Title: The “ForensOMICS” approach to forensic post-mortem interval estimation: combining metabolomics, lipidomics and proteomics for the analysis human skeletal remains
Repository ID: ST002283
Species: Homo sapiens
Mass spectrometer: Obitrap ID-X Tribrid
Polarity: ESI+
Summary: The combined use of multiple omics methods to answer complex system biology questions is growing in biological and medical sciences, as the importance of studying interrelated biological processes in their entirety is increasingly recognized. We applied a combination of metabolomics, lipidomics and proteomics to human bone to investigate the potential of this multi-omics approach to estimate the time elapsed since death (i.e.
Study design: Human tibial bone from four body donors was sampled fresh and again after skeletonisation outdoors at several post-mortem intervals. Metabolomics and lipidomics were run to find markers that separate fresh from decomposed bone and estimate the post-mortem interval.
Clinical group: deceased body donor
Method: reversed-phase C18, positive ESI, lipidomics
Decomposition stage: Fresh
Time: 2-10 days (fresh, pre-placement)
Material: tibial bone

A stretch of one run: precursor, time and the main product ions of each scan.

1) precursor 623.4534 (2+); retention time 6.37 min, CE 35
133.0859  100.00; 138.0101  14.43; 147.3403  18.38; 147.3499  30.52; 147.3604  30.37; 147.3701  11.65; 173.4558  52.88; 173.4648  20.87; 177.1122  44.60; 221.1388  54.54; 283.1759  13.45; 309.1899  12.02; 470.4223  12.41; 594.0986  11.35; 597.4950  11.57; 613.4318  11.58; 696.4399  12.27; 855.5117  13.96

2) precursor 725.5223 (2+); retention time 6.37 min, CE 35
133.0859  12.74; 146.9818  13.31; 173.4560  10.07; 173.4654  3.88; 177.1125  5.03; 502.5010  2.98; 520.5089  2.83; 542.4918  100.00; 543.4950  10.84; 666.4850  71.24; 667.4881  8.91

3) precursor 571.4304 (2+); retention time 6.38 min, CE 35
117.0910  12.10; 133.0860  100.00; 147.3549  24.26; 147.3647  11.94; 147.3746  7.81; 173.4570  43.99; 177.1123  45.17; 221.1384  27.08; 243.1515  10.53; 265.1651  7.62; 272.9604  8.12; 341.3405  8.67; 419.2818  7.87; 428.2642  8.53; 456.9860  8.68; 579.5472  7.55; 617.4169  9.63; 635.3807  7.67

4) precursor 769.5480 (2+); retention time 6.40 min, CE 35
131.0708  8.83; 133.0860  88.23; 173.4577  100.00; 177.1123  40.36; 199.1254  7.55; 221.1392  16.02; 314.6830  7.12; 334.0338  7.67; 383.0729  9.55; 455.4663  7.89; 489.3073  9.05; 769.5538  13.55; 1100.3589  12.19; 1257.9263  11.15; 1293.7998  9.58; 1300.9371  8.99; 1344.9569  8.87; 1513.6967  9.08

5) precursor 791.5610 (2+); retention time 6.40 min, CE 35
133.0860  100.00; 173.4581  88.18; 177.1124  56.69; 183.0668  7.98; 199.1255  10.10; 221.1386  37.79; 243.1523  13.44; 265.1656  13.79; 309.1911  11.13; 341.3421  18.49; 385.3693  11.98; 774.5692  7.98; 783.0548  11.54; 783.5435  11.82; 1004.6240  10.00; 1257.9106  10.28; 1344.9539  10.58; 1345.9686  12.16

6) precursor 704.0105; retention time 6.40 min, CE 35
86.0971  17.18; 125.0008  13.76; 184.0749  100.00

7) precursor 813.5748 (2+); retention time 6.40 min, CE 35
173.4536  30.30; 173.4627  100.00; 177.1124  53.17; 199.1252  14.40; 221.1389  20.25; 235.2108  12.19; 283.1754  12.60; 301.1979  10.80; 324.6248  10.94; 480.3758  15.28; 483.3674  13.76; 494.3969  12.79; 507.3681  20.81; 798.1921  12.85; 813.5819  39.82; 826.8461  11.94; 1455.6881  12.65; 1482.8781  15.20

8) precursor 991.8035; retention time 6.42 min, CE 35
98.9128  17.32; 149.1068  25.66; 175.9208  33.32; 277.2169  71.23; 493.3931  38.95; 508.0500  40.87; 542.4896  85.24; 615.4962  63.81; 616.5029  100.00; 725.5612  44.20; 758.6621  36.62; 777.4122  45.92

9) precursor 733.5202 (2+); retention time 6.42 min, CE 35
124.9998  3.51; 133.0861  14.77; 173.4543  4.59; 173.4637  7.24; 177.1125  6.44; 184.0737  100.00; 185.0771  13.16; 221.1389  4.47; 313.3112  2.38; 725.5093  2.47

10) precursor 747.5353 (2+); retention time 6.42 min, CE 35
131.0706  7.73; 133.0860  100.00; 134.0896  10.63; 161.1174  7.87; 173.4577  52.29; 175.0968  8.41; 177.1124  48.85; 184.0732  7.14; 199.1255  16.70; 221.1387  36.33; 243.1516  8.53; 341.3426  15.65; 353.2187  9.18; 385.3696  9.44; 730.5441  7.48; 739.0247  7.15; 739.5226  11.40; 1168.8527  9.56

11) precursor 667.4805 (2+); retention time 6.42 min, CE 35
133.0860  100.00; 147.3525  11.25; 147.3624  13.11; 173.4620  31.05; 177.1124  44.92; 199.1255  18.96; 221.1386  29.00; 309.1911  8.33; 313.3102  14.61; 353.2165  9.12; 357.3367  11.60; 667.4805  9.03; 740.4659  7.51; 828.5148  7.57; 829.5269  7.55; 855.5186  8.70; 916.5725  7.90; 1053.7620  11.51

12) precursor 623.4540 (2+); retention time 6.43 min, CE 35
117.0912  16.54; 133.0860  100.00; 147.3473  8.79; 147.3566  18.32; 161.1172  9.19; 173.4568  29.37; 177.1123  52.49; 221.1387  31.54; 243.1513  10.35; 283.1752  12.20; 313.3101  12.73; 357.3379  11.90; 502.8170  9.22; 615.4392  8.70; 740.4632  10.97; 828.5187  8.94; 920.6895  10.46; 1008.7370  8.83

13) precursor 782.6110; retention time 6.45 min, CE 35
86.0965  6.56; 125.0000  6.74; 184.0737  100.00

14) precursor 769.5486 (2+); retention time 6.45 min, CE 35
133.0860  100.00; 173.4574  61.77; 173.4667  8.11; 177.1124  54.98; 199.1255  14.69; 221.1387  21.66; 265.1655  11.00; 309.1913  10.32; 341.3422  17.48; 353.2173  9.28; 761.5369  11.66; 769.5526  17.15; 828.5270  8.00; 872.5487  7.53; 1048.6477  8.88; 1080.8055  12.13; 1257.9015  8.27; 1301.9379  8.45

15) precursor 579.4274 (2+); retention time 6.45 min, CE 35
117.0910  11.41; 133.0860  100.00; 173.4613  57.47; 177.1123  51.66; 199.1255  10.15; 221.1388  23.07; 243.1516  7.98; 283.1755  8.21; 313.3106  14.89; 397.2441  8.00; 450.2758  17.10; 635.3914  8.20; 652.4144  8.90; 679.4127  8.48; 767.4648  8.31; 784.4926  7.78; 920.6867  13.39; 964.7133  7.48

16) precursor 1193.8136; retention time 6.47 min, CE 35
126.1678  5.61; 203.1071  12.98; 206.0625  7.40; 259.1696  100.00; 260.1734  32.40; 316.8026  8.42; 357.0221  8.61; 359.0704  7.76; 401.4751  7.82; 529.8461  8.91; 542.4921  10.19; 620.7357  9.31; 666.4843  8.71; 707.4114  8.44; 725.5623  12.94; 787.2070  8.45; 808.4778  10.25; 932.3974  9.42

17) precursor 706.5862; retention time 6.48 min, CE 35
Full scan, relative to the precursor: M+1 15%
86.0971  10.01; 87.1004  3.09; 125.0009  8.59; 184.0750  100.00; 185.0785  31.98; 186.0794  25.56; 187.0828  3.82; 706.5919  4.29

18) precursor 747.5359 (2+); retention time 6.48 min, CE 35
131.0706  6.05; 133.0860  100.00; 173.4538  11.36; 173.4630  33.23; 177.1123  39.55; 199.1253  8.99; 221.1387  27.34; 265.1647  10.16; 309.1913  9.72; 341.3425  15.80; 353.2183  6.67; 385.3679  10.13; 730.5380  7.91; 739.0219  9.16; 960.5908  5.88; 1004.6178  6.50; 1169.8489  6.46; 1213.8826  5.73

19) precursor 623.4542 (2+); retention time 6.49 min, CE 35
117.0911  16.61; 133.0860  100.00; 147.3550  9.17; 173.4616  19.87; 177.1124  45.34; 199.1255  10.06; 221.1389  33.40; 243.1519  7.98; 283.1761  7.36; 309.1917  8.67; 313.3105  7.14; 353.2177  8.12; 357.3370  15.16; 740.4634  10.59; 784.4922  11.35; 872.5455  10.32; 920.6873  7.50; 964.7145  9.21

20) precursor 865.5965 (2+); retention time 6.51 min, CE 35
173.4577  100.00; 177.1125  16.34; 277.2169  8.13; 467.3730  13.83; 489.3599  7.80; 521.3831  8.71; 535.3993  7.93; 551.3953  18.46; 563.4662  9.77; 567.3912  11.10; 575.4282  11.79; 587.9690  10.15; 589.4839  11.93; 601.5173  12.94; 797.6395  9.90; 889.4176  8.36; 1136.8077  8.53; 1177.2347  9.05

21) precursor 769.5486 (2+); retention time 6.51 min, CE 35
131.0707  10.08; 133.0861  100.00; 173.4601  70.26; 177.1124  61.87; 199.1252  11.50; 221.1385  20.90; 243.1522  11.69; 309.1927  7.97; 341.3424  16.61; 385.3695  9.93; 483.3698  8.27; 592.5020  12.43; 761.0305  8.58; 769.5514  22.79; 916.5710  11.29; 1048.6451  10.61; 1169.8533  8.51; 1345.9675  8.41

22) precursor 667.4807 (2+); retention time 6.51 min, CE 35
133.0860  100.00; 147.3502  9.29; 147.3604  17.88; 173.4571  33.74; 177.1124  45.73; 221.1387  24.50; 265.1649  7.79; 309.1929  11.82; 313.3108  18.26; 357.3378  13.26; 872.5401  10.58; 916.5637  8.40; 943.5634  8.38; 1008.7413  7.65; 1052.7649  9.72; 1096.7882  9.03; 1141.8245  8.42; 1184.8580  8.07

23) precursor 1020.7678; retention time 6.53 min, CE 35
108.1092  22.06; 124.1133  26.71; 133.0861  35.82; 198.8200  33.01; 293.2118  87.21; 361.6943  40.43; 371.2160  37.01; 510.5325  41.53; 631.4925  57.03; 733.6664  35.13; 1020.7743  100.00

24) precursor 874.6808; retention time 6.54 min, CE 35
93.0701  53.06; 115.9373  49.79; 161.1332  82.35; 185.9218  76.80; 187.8932  69.96; 219.0418  68.65; 277.2183  83.63; 370.8090  90.25; 389.7711  89.96; 458.0071  91.81; 531.2351  89.89; 541.0235  92.31; 756.6551  100.00

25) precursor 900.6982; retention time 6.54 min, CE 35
95.0856  8.86; 129.9619  5.59; 142.1161  5.62; 176.1572  6.03; 179.1627  7.09; 182.1308  6.62; 224.8199  6.72; 236.1658  7.17; 342.9564  7.60; 450.5034  6.95; 504.8558  6.70; 582.5621  9.88; 900.6978  100.00

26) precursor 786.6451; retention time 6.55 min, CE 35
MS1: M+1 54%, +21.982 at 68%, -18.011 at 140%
87.0441  43.96; 95.0855  65.44; 109.1009  66.14; 311.2944  52.50; 313.2741  87.85; 339.2893  43.92; 383.2452  59.53; 418.4574  41.87; 429.9862  44.78; 455.3731  62.56; 467.3724  100.00; 490.3603  44.84; 500.7999  45.35; 562.4263  52.63; 593.7463  47.66; 652.7286  50.19; 676.7300  45.79; 738.3846  43.29

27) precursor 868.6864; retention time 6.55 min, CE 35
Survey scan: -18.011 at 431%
95.0857  36.76; 99.9125  33.00; 109.1011  44.40; 109.1454  33.14; 206.9595  53.18; 236.1596  59.32; 586.7631  72.60; 603.5366  100.00; 765.8394  60.98; 829.1478  69.70

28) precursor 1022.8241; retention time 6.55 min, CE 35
108.0101  38.16; 117.0702  39.28; 130.8860  35.23; 132.9208  37.30; 137.0957  49.88; 180.8503  46.19; 217.8023  50.73; 274.1517  47.51; 293.2123  100.00; 359.3757  56.93; 615.4959  61.77; 759.7882  59.81; 772.4598  56.79; 893.2148  71.39

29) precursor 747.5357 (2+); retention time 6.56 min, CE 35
131.0702  9.22; 133.0860  100.00; 173.4558  26.15; 173.4652  12.37; 175.0969  7.84; 177.1124  55.27; 199.1257  13.10; 221.1388  30.00; 243.1515  7.32; 265.1652  9.04; 283.1758  7.49; 309.1910  9.27; 341.3422  14.70; 353.2191  10.38; 385.3691  10.88; 730.5398  8.97; 960.5949  6.96; 1169.8574  7.50

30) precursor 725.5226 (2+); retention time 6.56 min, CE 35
133.0860  100.00; 173.4544  18.71; 173.4638  27.73; 177.1124  56.05; 199.1258  8.67; 221.1387  42.55; 341.3426  15.25; 353.2184  10.01; 385.3689  10.75; 397.2439  12.14; 542.4916  36.72; 666.4844  38.75; 717.5104  11.64; 916.5704  8.04; 1036.7704  8.98; 1048.6484  9.14; 1124.8274  9.09; 1169.8569  7.75

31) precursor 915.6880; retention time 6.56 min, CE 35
109.9222  1.70; 110.9651  1.91; 121.1010  2.66; 152.1783  2.64; 169.8693  2.79; 268.0183  2.95; 452.4748  3.00; 495.4943  2.99; 766.4059  3.05; 784.1619  3.54; 827.4340  3.29; 827.5995  5.19; 832.9851  3.32; 915.6903  100.00

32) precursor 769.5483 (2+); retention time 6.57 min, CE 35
131.0706  9.67; 133.0863  100.00; 173.4543  44.80; 173.4638  64.79; 177.1127  31.76; 197.5995  9.40; 199.1256  15.48; 221.1385  17.72; 275.9010  9.63; 309.1918  10.96; 341.3433  15.21; 385.3714  16.36; 496.6693  8.46; 761.5428  12.57; 769.5519  31.54; 820.4628  9.19; 882.3768  8.36; 1004.6221  9.50

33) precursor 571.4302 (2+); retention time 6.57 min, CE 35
117.0911  8.36; 131.0703  7.09; 133.0861  100.00; 134.0897  5.80; 163.6003  5.94; 173.4571  66.16; 173.4666  15.09; 177.1124  36.79; 192.3219  5.88; 199.1261  10.81; 221.1388  18.40; 281.2686  6.58; 309.1918  7.68; 403.8450  7.17; 421.5012  6.37; 428.2637  8.59; 679.4176  8.25; 784.4920  12.95

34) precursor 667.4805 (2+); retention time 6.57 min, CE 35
133.0860  100.00; 147.3348  7.83; 147.3554  18.13; 147.3650  10.68; 173.4591  43.92; 177.1123  45.02; 199.1253  19.25; 221.1386  27.95; 243.1519  10.14; 265.1643  9.00; 313.3098  16.67; 327.2020  9.45; 353.2176  9.05; 357.3376  10.68; 568.6094  7.70; 828.5184  12.67; 964.7103  9.54; 1108.4218  8.69

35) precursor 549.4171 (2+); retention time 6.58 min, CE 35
133.0860  100.00; 173.4568  77.10; 173.4659  17.63; 177.1124  54.25; 199.1259  18.60; 221.1386  26.56; 353.2184  14.55; 385.3691  11.54; 406.2501  21.92; 406.7535  11.93; 591.3614  18.24; 679.4135  14.09; 723.4432  10.97; 740.4686  12.89; 750.5222  11.61; 860.6647  13.89; 904.7006  11.44; 948.7226  12.27

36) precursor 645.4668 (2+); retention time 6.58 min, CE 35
133.0860  100.00; 147.3435  12.04; 147.3532  25.85; 147.3631  17.81; 147.3740  15.01; 173.4580  64.31; 177.1125  41.43; 199.1260  15.58; 221.1387  27.59; 357.3387  15.20; 459.2804  10.49; 460.2852  10.91; 460.5798  10.23; 636.9567  13.54; 784.4920  10.85; 842.7983  9.66; 872.5479  12.73; 1053.7684  10.30

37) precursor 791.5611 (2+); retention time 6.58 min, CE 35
133.0861  72.95; 143.8730  8.16; 144.4574  9.59; 152.4061  9.56; 163.2964  9.91; 168.1579  9.29; 173.4534  21.09; 173.4626  100.00; 177.1123  29.86; 182.4603  10.18; 204.7022  10.41; 221.1389  31.27; 275.4430  10.66; 644.6230  15.39; 1565.0717  13.94

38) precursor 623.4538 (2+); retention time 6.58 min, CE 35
117.0911  9.89; 133.0860  76.71; 173.4610  100.00; 176.6309  8.43; 177.1123  36.35; 203.4407  8.61; 221.1384  13.61; 235.7738  9.31; 236.4819  9.30; 313.3104  14.11; 318.2608  9.12; 397.2456  13.09; 495.9637  8.89; 532.3280  8.86; 557.8076  10.96; 560.4266  9.22; 574.3528  9.64; 976.4232  9.44

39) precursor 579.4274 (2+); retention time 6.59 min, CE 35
133.0860  59.28; 149.0313  6.03; 155.1943  6.05; 166.1782  5.97; 173.4593  100.00; 177.1123  25.42; 208.7478  6.18; 221.1384  12.12; 243.8536  6.19; 313.3117  9.26; 314.8379  6.73; 350.3803  6.66; 352.9430  8.96; 414.3931  6.81; 426.6539  6.09; 670.7157  7.53; 723.4388  9.59; 1020.7571  6.93

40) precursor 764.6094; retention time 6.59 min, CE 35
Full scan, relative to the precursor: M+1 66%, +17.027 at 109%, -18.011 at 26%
108.0996  38.04; 133.0858  55.76; 172.9953  65.87; 177.1118  54.54; 221.1383  62.84; 225.0469  56.54; 227.1272  57.42; 334.2034  60.25; 490.3628  72.80; 507.2319  64.89; 508.3692  100.00; 540.5709  63.09; 578.5217  58.89; 598.7498  72.02; 746.6015  84.13

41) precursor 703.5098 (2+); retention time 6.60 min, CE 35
124.9998  2.50; 133.0860  12.94; 173.4624  9.14; 177.1124  5.95; 184.0737  100.00; 221.1392  3.43

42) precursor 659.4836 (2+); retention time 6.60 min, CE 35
117.0910  15.43; 131.0705  10.57; 133.0860  100.00; 147.3561  15.94; 173.4573  28.66; 177.1123  54.69; 199.1257  15.66; 221.1385  34.23; 229.6519  13.04; 341.3423  21.85; 642.4858  13.90; 651.4701  14.42; 811.4871  11.45; 828.5172  16.06; 948.7192  9.86; 1036.7776  12.87; 1080.7986  14.16; 1081.8062  10.71

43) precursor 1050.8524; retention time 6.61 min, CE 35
145.0446  60.96; 165.0358  87.32; 239.0264  71.45; 275.1706  78.91; 316.0358  74.37; 321.2566  78.91; 348.2157  74.79; 386.3530  75.52; 409.2855  75.10; 733.0059  76.93; 811.6796  83.51; 1010.5275  100.00; 1042.5679  91.91

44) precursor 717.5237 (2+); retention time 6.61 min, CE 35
133.0860  46.73; 173.4557  100.00; 173.4652  57.28; 177.1126  19.67; 184.0734  31.49; 242.2202  15.56; 259.6456  10.74; 262.0908  11.11; 264.2686  12.95; 424.5663  11.78; 489.5066  11.02; 503.3087  19.02; 504.3123  19.49; 700.5360  12.70; 709.2753  11.72; 760.9439  11.68; 1388.9761  34.77; 1389.9807  34.59

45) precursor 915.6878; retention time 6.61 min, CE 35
111.0921  3.03; 125.9002  2.13; 145.8513  2.50; 146.0599  2.07; 153.0379  2.25; 153.8810  2.51; 164.9875  2.49; 188.9131  3.16; 205.0448  2.72; 249.2130  3.16; 300.0786  3.14; 351.2180  3.14; 449.0681  2.91; 659.4526  3.78; 813.5908  3.88; 855.6324  4.35; 897.6851  5.65; 915.6907  100.00

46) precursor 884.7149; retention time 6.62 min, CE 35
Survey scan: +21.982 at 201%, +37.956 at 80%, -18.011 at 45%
95.0857  54.84; 109.1012  45.54; 121.1010  51.79; 127.8804  41.03; 131.0174  43.92; 133.0862  42.93; 142.8443  41.83; 168.9505  43.26; 173.8649  44.17; 204.0626  55.78; 218.2505  58.58; 227.2005  100.00; 249.1349  52.01; 288.3377  51.60; 517.9166  55.14; 524.4114  55.01; 559.6278  57.37; 735.9930  68.76

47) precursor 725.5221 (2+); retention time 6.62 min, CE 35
133.0860  100.00; 147.3527  12.16; 173.4611  30.42; 177.1123  49.98; 199.1256  26.66; 221.1387  33.89; 229.6520  18.36; 243.1521  12.01; 309.1914  14.51; 341.3425  17.33; 353.2179  11.96; 397.2446  12.96; 717.0073  10.40; 717.5062  11.58; 916.5652  14.31; 1124.8259  12.82; 1212.8733  10.90; 1213.8752  11.36

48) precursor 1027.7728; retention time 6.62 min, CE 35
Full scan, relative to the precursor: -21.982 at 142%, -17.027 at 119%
115.0882  2.32; 133.1596  2.81; 149.8652  2.73; 151.9030  2.97; 217.7516  3.64; 335.2190  5.03; 433.5296  3.79; 460.2416  3.81; 493.4812  4.19; 521.2020  4.52; 669.0753  4.20; 715.5510  5.62; 745.5214  12.21; 1027.7777  100.00

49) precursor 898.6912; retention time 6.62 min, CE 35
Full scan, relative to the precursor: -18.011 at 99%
109.1012  4.17; 117.9592  3.19; 120.8814  3.98; 137.1775  4.18; 153.0642  3.54; 158.1390  3.67; 165.1163  4.51; 182.8693  4.31; 360.2060  5.71; 472.7008  5.18; 503.0959  5.73; 533.1332  5.26; 631.0862  5.04; 898.6808  100.00

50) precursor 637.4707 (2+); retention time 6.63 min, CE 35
117.0910  13.24; 131.0706  9.39; 133.0860  100.00; 173.4555  34.57; 173.4649  20.15; 177.1124  46.12; 199.1257  14.37; 221.1387  35.74; 229.6522  8.08; 243.1525  6.73; 283.1759  7.67; 309.1916  10.70; 341.3430  14.03; 385.3696  11.07; 784.4868  7.45; 828.5135  8.69; 1036.7673  8.97; 1080.7946  7.09

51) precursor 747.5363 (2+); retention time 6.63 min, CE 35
131.0703  7.68; 133.0860  100.00; 173.4596  64.21; 175.0968  9.84; 177.1124  41.92; 199.1258  8.75; 221.1387  20.46; 243.1515  7.00; 265.1649  7.53; 341.3421  10.14; 385.3703  7.21; 739.5259  6.53; 828.5132  6.30; 960.6036  8.31; 1048.6462  7.52; 1081.8108  8.20; 1213.8746  7.15; 1256.9056  6.04

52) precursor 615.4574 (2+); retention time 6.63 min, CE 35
117.0910  16.80; 133.0861  100.00; 173.4570  51.03; 173.4665  11.02; 175.0968  7.68; 177.1124  43.63; 221.1388  26.81; 265.1653  11.42; 283.1762  8.15; 309.1914  10.35; 341.3428  17.24; 353.2184  11.32; 385.3684  9.21; 598.4626  10.61; 607.4464  10.11; 740.4649  11.88; 828.5197  8.10; 872.5419  9.14

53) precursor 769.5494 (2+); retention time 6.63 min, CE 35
133.0860  100.00; 161.1173  7.17; 173.4604  48.80; 175.0968  6.60; 177.1124  58.84; 199.1254  17.02; 221.1387  25.78; 265.1650  6.71; 309.1911  10.38; 341.3425  20.09; 353.2183  7.34; 385.3689  9.78; 761.0340  7.17; 761.5361  9.17; 769.5468  20.09; 1168.8611  7.01; 1257.9069  9.30; 1389.9834  7.07

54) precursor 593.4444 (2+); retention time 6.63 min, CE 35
117.0910  11.79; 133.0860  100.00; 173.4568  42.33; 173.4660  7.73; 177.1123  43.38; 199.1255  9.50; 221.1387  26.20; 229.6518  7.22; 239.1488  7.39; 265.1646  7.51; 309.1921  8.75; 341.3421  11.36; 353.2178  8.66; 450.7772  7.03; 679.4121  7.86; 723.4408  9.54; 767.4630  6.74; 784.4888  8.96

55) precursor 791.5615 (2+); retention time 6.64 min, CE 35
133.0860  100.00; 134.0894  8.39; 173.4620  47.75; 177.1124  57.28; 199.1255  12.77; 221.1386  26.71; 229.6518  12.08; 243.1516  7.75; 265.1656  8.20; 283.1759  11.05; 309.1919  9.81; 341.3424  12.21; 353.2171  10.67; 385.3687  11.15; 783.0490  10.23; 783.5497  10.39; 872.5367  7.66; 960.5948  8.80

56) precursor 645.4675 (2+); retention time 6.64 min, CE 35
117.0910  9.88; 131.0704  9.30; 133.0860  100.00; 147.3543  8.88; 147.3632  6.92; 173.4563  21.67; 173.4655  6.71; 177.1124  41.14; 199.1253  11.85; 221.1387  30.76; 265.1653  8.11; 283.1758  7.56; 313.3110  13.77; 357.3373  8.81; 460.2855  6.67; 811.4851  6.96; 1008.7426  6.77; 1052.7665  7.32

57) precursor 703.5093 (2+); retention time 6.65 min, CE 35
124.9999  4.93; 133.0861  27.59; 173.4591  17.94; 177.1125  12.46; 184.0737  100.00; 221.1390  5.44; 229.6522  2.96; 236.1125  2.01; 341.3427  3.98

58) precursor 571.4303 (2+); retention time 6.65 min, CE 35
133.0860  100.00; 134.0892  7.22; 173.4595  76.56; 175.0956  7.95; 177.1125  46.17; 199.1255  18.33; 221.1385  22.66; 251.6662  7.61; 265.1648  8.58; 305.5196  7.65; 341.3416  12.46; 372.2333  11.65; 428.2628  9.75; 547.7881  7.42; 554.4355  12.38; 612.1526  8.05; 892.8547  8.50; 904.6899  9.88

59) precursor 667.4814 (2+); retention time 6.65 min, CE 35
133.0860  100.00; 173.4531  18.59; 173.4626  60.45; 177.1123  49.68; 199.1251  15.60; 221.1385  27.00; 265.1642  7.92; 283.1756  8.76; 298.9134  7.44; 313.3106  10.16; 397.2450  7.31; 659.4682  7.84; 740.4683  8.72; 828.5180  12.72; 872.5455  10.47; 1097.8029  10.04; 1285.9666  7.60; 1311.7239  8.22

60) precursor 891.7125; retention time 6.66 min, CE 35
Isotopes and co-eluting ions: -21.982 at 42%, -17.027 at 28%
92.1067  47.36; 94.9155  41.82; 95.0857  97.07; 96.0438  46.97; 109.1008  92.04; 121.1013  70.21; 122.1573  48.51; 124.1040  53.08; 149.1469  72.80; 155.0518  75.15; 225.7420  82.13; 236.8634  77.00; 484.4047  80.81; 585.4559  87.01; 800.7140  100.00

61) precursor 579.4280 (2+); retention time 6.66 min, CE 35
117.0910  13.21; 133.0860  100.00; 173.4579  77.34; 177.1124  57.91; 199.1253  9.82; 221.1388  26.59; 243.1523  10.01; 265.1656  6.81; 313.3098  16.85; 357.3379  8.10; 450.2771  14.71; 485.0262  6.65; 514.3618  6.65; 591.3586  8.04; 652.4135  9.81; 723.4377  12.32; 876.6619  6.80; 920.6875  11.87

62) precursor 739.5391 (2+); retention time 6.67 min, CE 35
133.0860  42.07; 172.0555  7.56; 173.4612  100.00; 177.1121  9.50; 193.0160  7.18; 194.2118  6.75; 383.3319  29.59; 384.2414  8.66; 384.3373  22.35; 521.4569  8.99; 619.9749  9.74; 760.4167  7.68; 820.5637  8.44; 976.3763  8.62; 1054.2789  10.26; 1398.4905  8.65; 1433.0034  9.30; 1433.9963  18.93

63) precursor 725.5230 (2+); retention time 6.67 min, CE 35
131.0703  6.05; 133.0860  100.00; 147.3541  10.30; 147.3637  7.40; 173.4590  25.49; 177.1124  45.61; 199.1254  11.49; 221.1390  24.91; 243.1519  9.31; 265.1645  8.80; 341.3424  20.31; 385.3701  9.66; 591.3614  6.18; 717.5103  7.98; 1004.6257  6.56; 1036.7701  7.28; 1124.8247  8.10; 1169.8583  8.21

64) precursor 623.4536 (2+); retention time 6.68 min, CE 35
117.0910  14.33; 131.0705  10.59; 133.0860  100.00; 173.4566  80.42; 173.4661  21.46; 177.1124  48.88; 199.1255  8.94; 221.1387  32.13; 221.6403  7.94; 251.6646  7.30; 309.1910  9.40; 313.3106  8.64; 357.3385  10.96; 679.4137  8.83; 740.4664  12.34; 784.4852  8.63; 872.5486  10.80; 920.6884  7.89

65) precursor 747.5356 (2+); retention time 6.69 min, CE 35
133.0860  100.00; 173.4590  82.03; 177.1123  47.41; 204.2379  6.26; 207.6380  7.03; 221.1387  22.09; 239.1500  7.51; 251.6651  8.01; 272.2929  6.36; 297.3162  9.12; 309.1925  7.57; 341.3430  13.39; 472.9290  7.39; 537.0903  6.54; 739.5286  8.20; 747.5457  9.34; 828.9203  8.25; 956.7999  6.95

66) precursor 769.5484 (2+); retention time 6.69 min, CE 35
131.0702  7.78; 133.0860  100.00; 173.4575  48.88; 173.4668  10.02; 175.0965  8.47; 177.1124  48.95; 199.1254  16.19; 221.1385  20.81; 229.6524  7.86; 309.1913  9.71; 341.3425  19.13; 353.2180  13.38; 355.7934  8.26; 385.3693  16.94; 761.0329  8.75; 761.5351  13.55; 769.5500  27.71; 1212.8866  9.11

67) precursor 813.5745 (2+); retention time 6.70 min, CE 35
173.4599  100.00; 177.1124  74.73; 199.1258  9.91; 221.1386  30.62; 265.1647  13.26; 283.1764  10.19; 309.1899  9.46; 341.3422  17.42; 342.3445  16.52; 385.3684  10.63; 805.5584  14.25; 815.0745  10.68; 1004.6180  11.14; 1181.7255  11.82; 1270.7885  9.52; 1345.9651  15.84; 1389.9857  9.78; 1434.0088  11.65

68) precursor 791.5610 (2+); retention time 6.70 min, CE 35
133.0860  100.00; 147.3465  7.07; 147.3577  17.76; 161.1174  6.85; 173.4541  11.95; 173.4637  17.74; 177.1124  39.18; 199.1256  11.91; 221.1387  30.35; 265.1651  11.63; 309.1920  8.75; 341.3429  12.98; 353.2179  10.00; 1004.6226  7.17; 1092.6769  8.94; 1168.8503  8.22; 1180.7262  7.42; 1344.9548  8.28

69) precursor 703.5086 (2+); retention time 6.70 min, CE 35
133.0860  62.70; 136.6268  4.45; 141.3492  5.36; 146.0270  4.52; 154.3557  4.73; 169.8369  4.58; 173.4612  66.65; 177.1124  32.59; 183.6285  4.61; 184.0736  100.00; 199.4958  5.24; 221.1388  7.02; 265.1651  6.71; 397.2431  6.16; 409.0831  5.44; 695.4980  8.25; 1169.8568  11.93; 1213.8732  6.43

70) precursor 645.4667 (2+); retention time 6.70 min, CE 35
131.0703  9.92; 133.0860  100.00; 173.4552  67.38; 173.4649  50.54; 177.1125  45.19; 190.4536  10.48; 199.1258  12.71; 218.5043  12.29; 221.1390  35.25; 243.1516  11.77; 251.6647  14.21; 313.3109  19.81; 314.3960  12.16; 320.2303  11.10; 1002.0461  12.82; 1045.3373  12.45; 1061.5051  12.18; 1086.4011  14.00

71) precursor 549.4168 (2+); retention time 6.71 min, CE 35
117.0911  8.02; 131.0705  8.54; 133.0860  83.01; 155.8545  9.17; 156.5625  8.20; 173.4589  100.00; 177.1124  24.61; 180.4272  7.75; 185.3166  8.28; 199.1251  7.54; 204.1311  7.61; 211.7922  7.56; 221.1392  18.10; 304.1122  8.78; 367.6282  8.46; 412.9912  10.05; 498.6428  8.23; 920.8160  9.56

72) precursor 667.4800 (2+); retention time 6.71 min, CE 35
133.0860  100.00; 134.0889  13.04; 173.4563  95.51; 173.4655  31.54; 177.1123  64.11; 199.1259  13.62; 202.9805  13.70; 221.1387  45.48; 228.1917  13.28; 236.4547  13.82; 309.1923  14.18; 394.2929  14.40; 514.4092  13.60; 518.1509  12.90; 524.7114  16.00; 658.9658  15.41; 870.4672  12.95; 1047.6077  15.15

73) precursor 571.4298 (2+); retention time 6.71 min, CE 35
133.0860  100.00; 173.4543  43.95; 173.4639  65.14; 177.1123  48.97; 199.1256  14.18; 221.1380  21.90; 265.1648  11.76; 320.2740  9.53; 331.2966  10.14; 341.3422  15.41; 353.2188  11.46; 372.2315  12.31; 391.9198  10.74; 562.4124  10.47; 623.8656  11.05; 696.4327  12.48; 721.8258  12.71; 784.4869  13.11

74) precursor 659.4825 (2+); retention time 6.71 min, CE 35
133.0860  100.00; 147.3371  20.81; 147.3463  22.18; 147.3568  62.06; 147.3663  28.03; 147.3759  19.98; 173.4536  31.69; 173.4626  94.92; 177.1121  44.43; 193.6455  17.35; 282.8326  17.57; 342.3462  17.94; 489.0651  19.84; 765.6071  20.81; 787.3522  17.70; 914.3296  17.10; 1023.4324  23.17; 1083.5923  19.92
